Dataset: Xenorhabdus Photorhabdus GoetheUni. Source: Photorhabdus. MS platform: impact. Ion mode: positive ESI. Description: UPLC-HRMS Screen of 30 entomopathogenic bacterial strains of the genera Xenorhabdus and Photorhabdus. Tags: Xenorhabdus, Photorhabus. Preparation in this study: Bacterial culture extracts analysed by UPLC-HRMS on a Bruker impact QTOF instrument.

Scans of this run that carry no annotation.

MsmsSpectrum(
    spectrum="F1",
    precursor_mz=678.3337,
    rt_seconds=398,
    mz=[325.140, 211.144, 326.207, 183.150, 353.136, 229.154, 116.069, 326.143, 258.062, 450.187, 563.272, 240.051, 678.334, 327.212, 230.114, 354.138, 212.147, 244.128, 535.277, 360.192, 169.133, 328.208],
    ab=[999, 620, 608, 546, 506, 350, 255, 220, 187, 137, 112, 109, 105, 97, 78, 77, 70, 63, 58, 54, 43, 43]
)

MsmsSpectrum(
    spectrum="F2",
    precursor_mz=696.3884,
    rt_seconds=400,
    mz=[245.112, 583.324, 200.138, 246.116, 342.179, 228.132, 630.871, 584.330, 455.266, 580.837, 630.370, 229.155, 581.335, 414.723, 414.220, 215.138, 696.397, 230.112, 517.309, 467.273, 693.415, 467.775],
    ab=[999, 302, 207, 150, 115, 111, 106, 104, 94, 87, 78, 73, 65, 63, 57, 54, 54, 53, 51, 50, 49, 46]
)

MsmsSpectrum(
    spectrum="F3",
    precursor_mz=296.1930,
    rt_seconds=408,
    mz=[139.085, 296.194, 110.070, 286.862, 126.102, 140.089, 287.196, 117.069, 140.069],
    ab=[999, 941, 180, 118, 116, 90, 66, 42, 37]
)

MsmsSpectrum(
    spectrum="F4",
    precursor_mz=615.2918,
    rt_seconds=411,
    mz=[319.141, 320.145, 229.153, 116.069, 244.130],
    ab=[999, 173, 120, 42, 37]
)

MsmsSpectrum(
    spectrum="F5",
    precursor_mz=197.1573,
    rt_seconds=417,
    mz=[192.138, 96.936, 128.949, 112.954, 135.042, 100.942, 115.975, 124.110, 141.134, 169.133, 128.965, 123.056, 155.085, 114.969, 105.068, 120.952, 114.088, 98.058, 106.989, 151.119, 129.970, 114.952],
    ab=[999, 668, 668, 502, 480, 400, 400, 348, 337, 308, 285, 280, 280, 268, 263, 257, 251, 245, 234, 228, 223, 217]
)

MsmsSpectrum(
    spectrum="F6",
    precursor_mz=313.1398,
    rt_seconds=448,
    mz=[110.069, 126.101, 266.126, 167.062, 121.048, 169.109, 192.136, 109.073, 249.134, 129.054, 185.871, 290.219, 164.990, 109.100, 188.105, 99.089, 135.085, 216.868, 253.130, 291.163, 168.061, 194.155],
    ab=[999, 773, 738, 375, 351, 303, 303, 291, 291, 285, 280, 274, 268, 256, 256, 244, 244, 244, 244, 238, 232, 232]
)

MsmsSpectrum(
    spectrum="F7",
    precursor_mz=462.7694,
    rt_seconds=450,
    mz=[462.770, 229.155, 334.699, 348.698, 335.200, 459.192, 397.726, 455.300, 133.085, 349.196, 452.266, 227.096, 230.155, 406.232, 102.066, 115.083, 410.722, 177.113, 447.801, 455.794, 147.099, 156.097],
    ab=[999, 423, 197, 95, 74, 66, 58, 56, 54, 51, 50, 49, 46, 45, 44, 43, 39, 38, 38, 38, 37, 37]
)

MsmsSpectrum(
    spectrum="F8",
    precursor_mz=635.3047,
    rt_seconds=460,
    mz=[357.180, 116.068, 358.185, 233.129, 520.243, 133.084, 261.123, 376.184, 329.188, 521.247, 232.131, 177.110, 117.089, 359.193, 124.078, 151.086, 136.073, 279.130, 103.075],
    ab=[999, 385, 246, 194, 123, 92, 77, 71, 62, 51, 48, 44, 41, 39, 38, 35, 33, 33, 31]
)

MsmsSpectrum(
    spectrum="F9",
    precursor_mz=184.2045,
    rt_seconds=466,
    mz=[97.966, 184.207, 118.939, 126.967, 100.931, 97.099, 127.970, 128.937, 96.936, 116.971, 101.948, 95.084, 126.942, 177.030, 115.052, 110.972, 113.962, 143.957, 107.950, 120.967, 163.019, 130.060],
    ab=[999, 687, 603, 501, 417, 392, 362, 350, 303, 295, 287, 274, 274, 266, 245, 219, 219, 215, 207, 207, 185, 169]
)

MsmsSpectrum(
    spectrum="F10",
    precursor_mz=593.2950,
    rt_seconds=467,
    mz=[136.074, 339.265, 593.295, 133.085, 177.112, 228.232, 538.944, 538.605, 589.842, 589.339, 229.152, 590.340, 512.224, 587.290, 307.102, 102.065, 159.091, 137.078, 340.263, 539.608, 241.153, 539.279],
    ab=[999, 464, 321, 233, 190, 175, 144, 134, 129, 125, 114, 108, 100, 98, 89, 87, 86, 85, 83, 83, 77, 76]
)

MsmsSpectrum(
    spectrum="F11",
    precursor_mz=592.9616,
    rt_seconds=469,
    mz=[136.075, 133.085, 110.070, 339.261, 228.232, 124.078, 177.113, 307.104, 109.074, 146.093, 116.069, 101.068, 264.109, 589.842, 102.065, 130.046, 590.347, 103.073, 312.162, 157.081, 130.064, 168.110],
    ab=[999, 902, 684, 491, 476, 457, 443, 363, 358, 346, 328, 326, 303, 280, 250, 249, 247, 200, 198, 196, 193, 183]
)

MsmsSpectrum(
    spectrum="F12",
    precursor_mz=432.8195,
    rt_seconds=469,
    mz=[326.243, 142.085, 426.311, 327.245, 114.090, 185.164, 432.818, 213.160, 427.313, 326.743, 328.251, 214.166, 116.069, 186.168, 196.132, 429.735, 429.235, 185.077],
    ab=[999, 477, 452, 421, 374, 327, 297, 256, 192, 133, 85, 52, 46, 43, 37, 37, 34, 32]
)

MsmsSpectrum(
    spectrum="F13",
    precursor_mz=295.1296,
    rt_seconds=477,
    mz=[295.130, 139.086, 130.068, 120.080, 199.058, 95.081, 170.107, 139.986, 121.074, 183.990, 173.022, 186.011, 227.144, 223.105, 209.856, 97.061, 138.055, 189.873, 131.000, 146.070, 201.873, 226.114],
    ab=[999, 424, 337, 231, 200, 196, 189, 161, 158, 158, 154, 154, 154, 151, 147, 144, 144, 144, 140, 140, 140, 140]
)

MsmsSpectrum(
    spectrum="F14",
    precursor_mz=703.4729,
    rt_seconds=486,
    mz=[133.085, 177.111, 103.075, 109.073, 312.225, 102.064, 136.073, 153.101, 213.158, 124.078, 247.069, 146.094, 147.099, 703.479, 234.196, 265.165, 184.124, 190.119, 197.783, 151.085, 129.089, 113.058],
    ab=[999, 574, 557, 440, 376, 350, 288, 275, 252, 239, 226, 216, 209, 209, 207, 196, 181, 177, 175, 164, 160, 149]
)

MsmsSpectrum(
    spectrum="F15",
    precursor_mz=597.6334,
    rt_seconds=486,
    mz=[133.084, 177.112, 146.093, 131.088, 124.079, 136.076, 168.107, 190.120, 175.114, 191.127, 197.127, 221.139, 102.066, 109.073, 597.627, 398.272, 101.058, 242.247, 259.153, 131.106, 249.171, 353.277],
    ab=[999, 789, 516, 430, 409, 339, 258, 232, 221, 211, 179, 168, 163, 156, 150, 119, 108, 105, 105, 102, 100, 100]
)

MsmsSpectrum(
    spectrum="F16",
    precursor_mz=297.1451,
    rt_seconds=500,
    mz=[105.068, 129.072, 240.234, 153.069, 139.088, 143.083, 149.094, 141.071, 117.069, 155.085, 111.043, 258.158, 157.065, 251.014, 257.151, 213.073, 131.082, 169.102, 150.968, 229.157, 285.145, 185.077],
    ab=[999, 579, 563, 538, 528, 425, 425, 410, 405, 400, 359, 353, 323, 323, 282, 277, 266, 261, 241, 241, 241, 230]
)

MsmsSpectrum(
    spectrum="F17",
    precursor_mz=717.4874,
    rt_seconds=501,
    mz=[213.159, 326.243, 227.175, 439.327, 717.490, 185.165, 552.411, 199.180, 340.258, 327.247, 440.330, 279.170, 214.163, 392.254, 411.332, 553.414, 228.178, 505.338, 524.416, 281.222, 453.344, 341.262],
    ab=[999, 813, 538, 468, 332, 309, 278, 246, 187, 158, 130, 112, 102, 101, 94, 90, 74, 72, 65, 64, 55, 42]
)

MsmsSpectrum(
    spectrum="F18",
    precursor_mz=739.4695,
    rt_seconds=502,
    mz=[739.471, 592.403, 257.155, 133.085, 593.408, 186.221, 177.110, 153.099, 124.080, 146.093, 473.278, 129.091, 103.075, 546.401, 102.065, 479.319, 131.087, 173.098, 160.109, 279.135, 101.058, 109.074],
    ab=[999, 222, 115, 114, 100, 90, 84, 68, 66, 65, 61, 51, 47, 47, 46, 44, 43, 41, 40, 37, 36, 35]
)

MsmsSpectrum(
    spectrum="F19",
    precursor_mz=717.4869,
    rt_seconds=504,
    mz=[213.159, 326.243, 439.327, 227.175, 717.490, 552.412, 185.165, 133.084, 199.181, 340.259, 327.247, 440.329, 177.112, 553.414, 505.337, 411.333, 392.254, 279.169, 214.163, 228.179, 524.416, 102.065],
    ab=[999, 906, 575, 571, 329, 301, 292, 258, 172, 148, 139, 136, 125, 119, 116, 106, 105, 101, 98, 89, 82, 65]
)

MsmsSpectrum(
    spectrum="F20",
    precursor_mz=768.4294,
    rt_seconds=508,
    mz=[768.432, 365.222, 512.291, 229.154, 540.283, 268.169, 296.164, 133.085, 541.288, 513.293, 157.064, 366.226, 393.219, 323.176, 177.111, 470.244, 297.167, 269.174, 349.225, 473.278, 217.133, 254.116],
    ab=[999, 311, 265, 228, 206, 188, 177, 105, 77, 76, 70, 65, 55, 50, 44, 41, 39, 36, 34, 33, 32, 30]
)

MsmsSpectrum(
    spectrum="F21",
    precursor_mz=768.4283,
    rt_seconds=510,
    mz=[768.432, 365.223, 229.155, 540.285, 296.163, 512.290, 268.169, 261.145, 541.291, 133.085, 366.227, 513.294, 157.064, 177.112, 393.215, 323.173, 297.170, 146.092, 470.243, 217.133, 307.182, 147.100],
    ab=[999, 280, 222, 204, 169, 164, 149, 106, 95, 85, 85, 62, 60, 53, 50, 48, 41, 39, 35, 32, 31, 30]
)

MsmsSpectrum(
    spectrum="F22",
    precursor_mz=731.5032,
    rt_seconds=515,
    mz=[227.175, 133.084, 340.260, 153.102, 177.111, 199.179, 146.091, 731.505, 131.087, 117.090, 283.129, 173.096, 124.080, 129.090, 191.129, 341.262, 257.155, 453.340, 175.096, 279.170, 168.107, 166.088],
    ab=[999, 766, 607, 284, 260, 247, 246, 218, 213, 200, 188, 173, 162, 152, 150, 143, 139, 137, 129, 129, 128, 112]
)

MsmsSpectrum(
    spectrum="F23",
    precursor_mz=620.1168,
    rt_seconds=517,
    mz=[133.085, 102.066, 124.079, 177.112, 146.092, 153.101, 147.101, 109.074, 131.087, 101.058, 168.106, 190.120, 160.110, 129.090, 103.073, 175.116, 151.083, 158.092, 116.082, 117.089, 191.128, 221.137],
    ab=[999, 483, 460, 338, 236, 214, 214, 185, 174, 155, 141, 129, 109, 106, 99, 98, 96, 95, 88, 76, 71, 70]
)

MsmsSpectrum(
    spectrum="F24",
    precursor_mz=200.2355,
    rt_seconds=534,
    mz=[200.237, 114.969, 117.071, 131.974, 111.091, 124.965, 135.945, 124.110, 159.967, 107.049, 130.963, 112.957, 96.935, 131.070, 198.133, 97.963, 181.071, 131.949, 106.992, 128.950, 99.006, 132.066],
    ab=[999, 569, 487, 343, 292, 292, 292, 266, 261, 246, 246, 241, 236, 230, 210, 205, 205, 200, 195, 195, 184, 179]
)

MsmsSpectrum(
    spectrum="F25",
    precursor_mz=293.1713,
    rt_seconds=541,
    mz=[253.178, 253.150, 109.064, 139.085, 124.047, 95.085, 147.009, 109.098, 201.095, 227.128, 259.173, 169.121, 138.044, 143.085, 209.151, 144.083, 155.001, 190.873, 246.123, 107.047, 230.838, 246.065],
    ab=[999, 370, 359, 303, 292, 286, 281, 275, 270, 270, 270, 258, 253, 247, 241, 230, 230, 230, 230, 225, 225, 219]
)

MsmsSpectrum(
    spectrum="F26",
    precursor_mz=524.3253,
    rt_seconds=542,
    mz=[275.161, 276.165, 293.172],
    ab=[999, 140, 101]
)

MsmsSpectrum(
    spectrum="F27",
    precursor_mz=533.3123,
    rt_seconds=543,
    mz=[276.165, 133.085, 277.167, 275.161, 147.101, 177.113, 131.088, 146.092, 253.179, 102.066, 103.073, 109.074, 101.058, 153.101, 175.116, 124.078, 235.156, 160.108, 197.128, 278.169, 531.315, 168.108],
    ab=[999, 916, 775, 619, 508, 491, 349, 312, 297, 296, 292, 264, 233, 205, 201, 182, 176, 159, 144, 143, 137, 131]
)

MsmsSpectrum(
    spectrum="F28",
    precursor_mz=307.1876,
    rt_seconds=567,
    mz=[139.086, 267.197, 267.167, 95.082, 197.119, 105.033, 279.162, 207.126, 110.103, 268.194, 247.144, 120.078, 153.050, 136.984, 110.056, 261.152, 279.192, 126.064, 137.059, 216.864, 211.137, 258.860],
    ab=[999, 503, 360, 230, 210, 206, 203, 182, 175, 171, 164, 161, 154, 150, 147, 147, 147, 143, 133, 133, 129, 129]
)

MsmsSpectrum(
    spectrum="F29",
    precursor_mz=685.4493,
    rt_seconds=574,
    mz=[133.084, 177.112, 423.223, 357.146, 138.095, 119.083, 235.154, 289.177, 103.073, 102.067, 267.194, 428.268, 147.101, 191.127, 182.122, 129.091, 552.355, 419.260, 153.100, 131.086, 131.069, 117.088],
    ab=[999, 762, 615, 564, 539, 403, 388, 374, 369, 362, 338, 306, 294, 293, 289, 274, 268, 256, 234, 229, 220, 216]
)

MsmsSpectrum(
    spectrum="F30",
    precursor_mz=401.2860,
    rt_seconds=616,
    mz=[296.294, 401.286, 297.297, 378.201, 355.171, 348.668, 377.202, 331.172, 369.719, 95.084, 355.676, 379.198, 369.218, 313.145, 347.684],
    ab=[999, 984, 215, 66, 52, 45, 44, 41, 39, 37, 36, 34, 31, 30, 30]
)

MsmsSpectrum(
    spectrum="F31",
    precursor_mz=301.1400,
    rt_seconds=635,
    mz=[297.232, 301.140, 298.240, 212.135, 182.092, 109.099, 141.114, 96.086, 108.005, 95.084, 131.085, 139.087, 243.045, 189.874, 153.142, 245.148, 113.059, 282.139, 138.099, 189.016, 276.029, 298.308],
    ab=[999, 290, 141, 119, 113, 107, 103, 101, 101, 93, 91, 91, 91, 85, 83, 83, 81, 79, 77, 77, 77, 77]
)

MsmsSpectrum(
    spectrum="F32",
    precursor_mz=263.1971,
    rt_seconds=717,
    mz=[181.086, 139.037, 197.116, 261.132, 152.993, 225.152, 183.096, 157.084, 151.085, 125.022, 196.077, 249.216, 95.083, 159.115, 168.069, 127.038, 98.983, 120.075, 129.984, 128.908, 139.113, 128.965],
    ab=[999, 977, 923, 825, 803, 803, 739, 565, 543, 532, 500, 500, 478, 478, 467, 456, 445, 445, 434, 413, 413, 402]
)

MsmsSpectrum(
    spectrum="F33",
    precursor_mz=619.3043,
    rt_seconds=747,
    mz=[619.306, 119.084, 120.087, 601.297, 312.171, 271.114, 232.148, 311.171, 553.260, 603.293, 329.179, 245.115, 287.197, 304.265, 401.189, 177.112, 281.143, 242.845, 485.227, 350.253, 129.037, 135.884],
    ab=[999, 182, 70, 50, 24, 20, 18, 18, 17, 17, 16, 15, 14, 14, 14, 13, 13, 13, 13, 12, 12, 12]
)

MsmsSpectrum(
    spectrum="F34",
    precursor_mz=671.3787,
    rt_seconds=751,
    mz=[141.112, 112.085, 119.084, 531.274, 142.115, 323.185, 532.276, 535.471, 98.070],
    ab=[999, 189, 147, 132, 63, 62, 59, 51, 47]
)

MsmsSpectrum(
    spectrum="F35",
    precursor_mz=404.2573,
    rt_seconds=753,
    mz=[311.294, 312.297, 400.377, 401.384, 313.300, 402.387],
    ab=[999, 494, 204, 88, 57, 33]
)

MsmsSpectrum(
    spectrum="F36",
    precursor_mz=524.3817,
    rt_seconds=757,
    mz=[359.243, 313.273, 239.235, 360.244, 359.747, 479.251, 360.744, 361.243, 240.128, 405.215, 95.084, 314.276, 357.747, 109.099, 327.201, 461.241, 481.246, 407.210, 241.021, 331.285, 123.116, 358.243],
    ab=[999, 471, 419, 416, 338, 252, 170, 169, 167, 158, 124, 118, 117, 107, 97, 92, 90, 89, 88, 69, 59, 59]
)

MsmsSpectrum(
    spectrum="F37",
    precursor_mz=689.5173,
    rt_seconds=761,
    mz=[226.952, 551.501, 158.964, 353.265, 552.504, 295.116, 355.271, 265.966, 354.262, 329.887, 192.938, 379.222, 357.270, 669.504, 133.083, 177.108, 179.107, 498.677, 462.253, 379.177, 685.436, 252.876],
    ab=[999, 630, 581, 575, 351, 317, 241, 226, 212, 195, 186, 183, 177, 177, 174, 168, 168, 163, 160, 157, 154, 148]
)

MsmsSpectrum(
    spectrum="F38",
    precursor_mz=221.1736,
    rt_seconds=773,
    mz=[96.936, 121.099, 155.973, 109.968, 105.068, 114.945, 103.076, 131.087, 95.082, 117.071, 129.025, 107.084, 95.953, 143.967, 111.079, 124.943, 138.108, 177.955, 95.049, 115.052, 141.944, 112.931],
    ab=[999, 556, 473, 317, 283, 278, 273, 268, 239, 219, 219, 214, 210, 210, 195, 190, 190, 180, 175, 175, 175, 171]
)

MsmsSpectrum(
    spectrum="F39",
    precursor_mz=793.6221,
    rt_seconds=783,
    mz=[221.175, 250.177, 266.172, 222.178, 362.304, 220.167, 226.950, 408.307, 251.180, 206.152, 164.105, 150.088, 249.168, 294.170, 363.309, 137.079, 267.175],
    ab=[999, 753, 203, 116, 86, 80, 77, 75, 73, 70, 47, 42, 41, 37, 36, 34, 32]
)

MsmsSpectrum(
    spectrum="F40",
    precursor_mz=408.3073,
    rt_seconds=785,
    mz=[250.178, 178.119, 221.176, 164.104, 206.150, 136.071, 108.040, 150.090, 141.113, 266.175, 122.054, 137.080, 165.113, 129.985, 140.067, 179.122, 95.031, 251.178, 192.139, 129.069, 222.181, 252.186],
    ab=[999, 385, 289, 246, 178, 143, 133, 129, 101, 89, 84, 72, 67, 64, 64, 62, 60, 50, 49, 46, 42, 41]
)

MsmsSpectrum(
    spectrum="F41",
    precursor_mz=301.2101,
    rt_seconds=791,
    mz=[257.247, 301.212, 95.083, 258.252, 298.348, 111.114, 184.890, 139.113, 109.101, 117.089, 199.965, 172.071, 113.096, 131.108, 193.080, 101.056, 103.074, 113.056, 219.983, 153.127, 121.099, 299.351],
    ab=[999, 594, 579, 487, 372, 291, 265, 225, 206, 192, 192, 162, 159, 151, 144, 140, 136, 136, 136, 133, 129, 125]
)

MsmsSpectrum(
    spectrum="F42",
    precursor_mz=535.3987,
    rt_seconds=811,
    mz=[133.085, 177.112, 267.196, 158.964, 226.950, 129.985, 144.075, 128.952, 268.200, 265.961, 197.977, 166.091, 254.140, 205.107, 146.092, 175.961, 243.153, 264.928, 237.147, 299.225, 399.286, 251.237],
    ab=[999, 675, 647, 381, 370, 326, 277, 230, 226, 177, 161, 157, 136, 134, 132, 124, 122, 120, 118, 110, 110, 108]
)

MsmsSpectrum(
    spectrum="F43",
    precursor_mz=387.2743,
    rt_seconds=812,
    mz=[368.390, 184.891, 369.391, 385.293, 350.380, 338.378, 95.084, 105.033, 109.099, 339.381, 387.276, 162.971, 177.112, 341.108, 222.918, 351.373, 368.425, 270.104, 316.232, 199.218, 215.256, 95.102],
    ab=[999, 488, 286, 275, 267, 252, 250, 170, 128, 126, 126, 118, 109, 105, 95, 95, 90, 86, 86, 84, 84, 76]
)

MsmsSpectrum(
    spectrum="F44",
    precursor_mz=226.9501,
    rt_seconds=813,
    mz=[96.936, 137.963, 114.947, 126.967, 117.056, 159.947, 130.062, 141.937, 166.978, 155.978, 97.936, 109.967, 124.942, 138.960, 120.045, 127.972, 97.061, 184.065, 142.935, 99.079, 156.976, 158.972],
    ab=[999, 827, 486, 420, 232, 225, 222, 222, 208, 205, 165, 162, 162, 155, 152, 149, 142, 139, 136, 122, 122, 122]
)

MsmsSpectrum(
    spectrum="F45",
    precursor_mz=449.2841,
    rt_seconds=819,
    mz=[381.296, 382.301, 329.239, 239.147, 121.013, 403.314, 165.000, 446.358, 160.120, 134.087, 139.087, 207.098, 95.089, 97.103, 105.043, 216.104, 379.305, 155.175, 283.259, 405.288, 133.085, 140.964],
    ab=[999, 310, 83, 65, 61, 57, 53, 48, 45, 44, 44, 44, 40, 40, 40, 40, 40, 39, 39, 39, 36, 36]
)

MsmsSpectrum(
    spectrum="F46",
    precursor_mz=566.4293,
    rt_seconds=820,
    mz=[387.276, 387.777, 388.275, 254.145, 341.303, 388.777, 267.269, 433.248, 507.286, 268.270, 389.276, 563.408, 415.238, 241.022, 342.308, 133.083, 435.244, 226.952, 243.016, 95.083, 417.227, 489.270],
    ab=[999, 764, 454, 281, 277, 235, 210, 181, 170, 139, 131, 130, 108, 88, 88, 81, 80, 80, 74, 72, 69, 64]
)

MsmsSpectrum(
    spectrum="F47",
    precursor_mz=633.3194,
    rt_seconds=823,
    mz=[226.951, 633.321, 119.084, 158.964, 362.925, 381.296, 294.940, 120.087, 129.986, 218.919, 520.306, 379.314, 275.161, 145.070, 156.182, 331.201, 132.036, 430.910, 271.895, 236.124, 267.013, 311.293],
    ab=[999, 459, 321, 314, 219, 108, 106, 78, 66, 65, 60, 59, 55, 54, 53, 53, 51, 51, 50, 47, 47, 47]
)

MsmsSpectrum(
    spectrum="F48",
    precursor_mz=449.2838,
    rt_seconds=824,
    mz=[381.298, 382.300, 106.949, 158.964, 133.085, 264.929, 226.950, 179.091, 383.305, 107.966, 175.034, 128.950, 304.263, 239.150, 327.285, 447.338, 103.074, 256.169, 200.863, 243.943, 174.938, 177.113],
    ab=[999, 241, 217, 182, 99, 97, 91, 88, 81, 69, 68, 65, 63, 62, 58, 58, 55, 52, 51, 51, 50, 50]
)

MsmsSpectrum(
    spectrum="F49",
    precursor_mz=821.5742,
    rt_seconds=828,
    mz=[141.112, 119.084, 112.085, 722.500, 681.472, 146.094, 226.952, 120.087, 142.116, 723.505, 111.042, 98.069, 158.964, 682.476, 679.456, 129.054, 133.063],
    ab=[999, 516, 280, 165, 143, 93, 82, 80, 79, 74, 42, 41, 41, 38, 38, 33, 30]
)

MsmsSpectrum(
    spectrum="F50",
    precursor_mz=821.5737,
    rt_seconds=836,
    mz=[141.112, 119.084, 112.085, 722.498, 681.471, 723.503, 682.475, 142.115, 120.087, 98.069, 146.095, 679.454, 133.064],
    ab=[999, 565, 322, 167, 166, 72, 71, 60, 50, 45, 34, 34, 30]
)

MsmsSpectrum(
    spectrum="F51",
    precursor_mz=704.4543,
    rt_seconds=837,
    mz=[704.458, 119.084, 120.088, 226.951, 683.477, 129.053, 121.090, 158.964, 135.079, 111.042, 362.928],
    ab=[999, 392, 192, 52, 37, 34, 21, 19, 17, 14, 13]
)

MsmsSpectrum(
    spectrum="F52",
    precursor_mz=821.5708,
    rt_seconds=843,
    mz=[141.112, 119.084, 112.085, 681.471, 722.498, 142.115, 723.503, 682.476, 120.088, 679.457, 98.069, 146.095],
    ab=[999, 527, 367, 167, 151, 82, 74, 71, 50, 47, 45, 42]
)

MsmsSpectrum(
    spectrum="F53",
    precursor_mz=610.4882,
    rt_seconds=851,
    mz=[311.294, 312.297, 133.085, 226.950, 119.085, 158.963, 467.411, 252.875, 177.115, 608.570, 184.889, 121.061, 607.528, 415.256, 593.469, 95.084, 270.974, 216.923, 151.084, 468.412, 594.462, 155.143],
    ab=[999, 320, 183, 97, 70, 65, 49, 46, 45, 45, 43, 39, 38, 35, 35, 35, 35, 33, 32, 31, 31, 30]
)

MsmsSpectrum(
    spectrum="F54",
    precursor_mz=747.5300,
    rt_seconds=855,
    mz=[413.266, 133.084, 747.535, 414.268, 226.951, 177.112, 144.076, 708.966, 709.376, 709.459, 243.151, 158.965, 166.090, 161.117, 739.026, 265.961, 739.517, 155.097, 175.097, 210.115, 188.104, 362.928],
    ab=[999, 297, 297, 233, 231, 219, 154, 111, 93, 81, 80, 78, 74, 69, 65, 62, 61, 59, 57, 56, 56, 56]
)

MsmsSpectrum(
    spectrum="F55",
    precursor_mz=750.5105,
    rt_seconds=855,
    mz=[413.265, 133.084, 414.270, 226.950, 177.112, 158.963, 750.517, 111.116, 709.381, 362.923, 198.975, 563.505, 144.076, 748.032, 123.939, 747.546, 748.567, 711.377, 124.078, 265.962, 341.339, 119.084],
    ab=[999, 361, 272, 218, 115, 109, 83, 80, 79, 68, 65, 63, 58, 55, 53, 52, 50, 48, 45, 44, 42, 42]
)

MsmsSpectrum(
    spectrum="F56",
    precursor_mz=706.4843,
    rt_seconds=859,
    mz=[226.952, 703.452, 430.913, 133.085, 164.008, 362.927, 703.516, 704.452, 369.214, 706.483, 704.509, 188.102, 177.112, 704.014, 227.957, 642.424, 166.090, 669.444, 704.539, 232.129, 144.075, 221.137],
    ab=[999, 802, 581, 461, 418, 403, 389, 294, 224, 219, 213, 198, 191, 175, 147, 145, 140, 124, 121, 120, 120, 107]
)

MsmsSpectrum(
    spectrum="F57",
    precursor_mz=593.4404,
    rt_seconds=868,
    mz=[226.952, 141.114, 133.085, 142.937, 593.443, 388.852, 221.141, 327.338, 590.431, 177.111, 320.869, 456.840, 590.625, 317.905, 265.961, 389.852, 210.120, 265.166, 195.122, 321.868, 585.431, 591.333],
    ab=[999, 974, 888, 876, 791, 642, 595, 595, 591, 565, 523, 510, 501, 429, 408, 383, 370, 370, 366, 349, 340, 336]
)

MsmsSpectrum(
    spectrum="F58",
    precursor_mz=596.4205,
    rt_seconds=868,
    mz=[226.952, 142.937, 158.963, 133.085, 177.110, 265.959, 252.878, 184.889, 164.928, 352.896, 129.985, 259.915, 144.076, 221.142, 311.312, 117.090, 532.864, 310.306, 134.999, 510.332, 365.327, 593.408],
    ab=[999, 545, 434, 258, 258, 240, 216, 165, 160, 153, 151, 145, 142, 128, 127, 123, 122, 117, 107, 104, 97, 97]
)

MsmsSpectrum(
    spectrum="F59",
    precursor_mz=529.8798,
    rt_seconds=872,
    mz=[226.952, 133.085, 327.204, 141.113, 529.874, 205.108, 526.429, 177.110, 155.099, 459.280, 140.067, 249.135, 521.367, 194.982, 395.731, 265.166, 254.142, 527.402, 369.334, 281.244, 102.067, 409.330],
    ab=[999, 923, 910, 625, 497, 494, 366, 358, 296, 282, 248, 246, 243, 241, 238, 235, 233, 233, 225, 214, 209, 207]
)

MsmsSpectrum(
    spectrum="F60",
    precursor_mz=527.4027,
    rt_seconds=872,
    mz=[133.085, 327.201, 226.952, 320.862, 527.402, 177.112, 265.962, 221.139, 158.966, 117.089, 129.986, 328.205, 161.081, 281.245, 525.377, 265.166, 518.890, 300.678, 521.363, 123.937, 242.926, 388.849],
    ab=[999, 885, 732, 384, 304, 259, 222, 207, 205, 196, 190, 188, 175, 173, 173, 170, 166, 158, 149, 147, 145, 145]
)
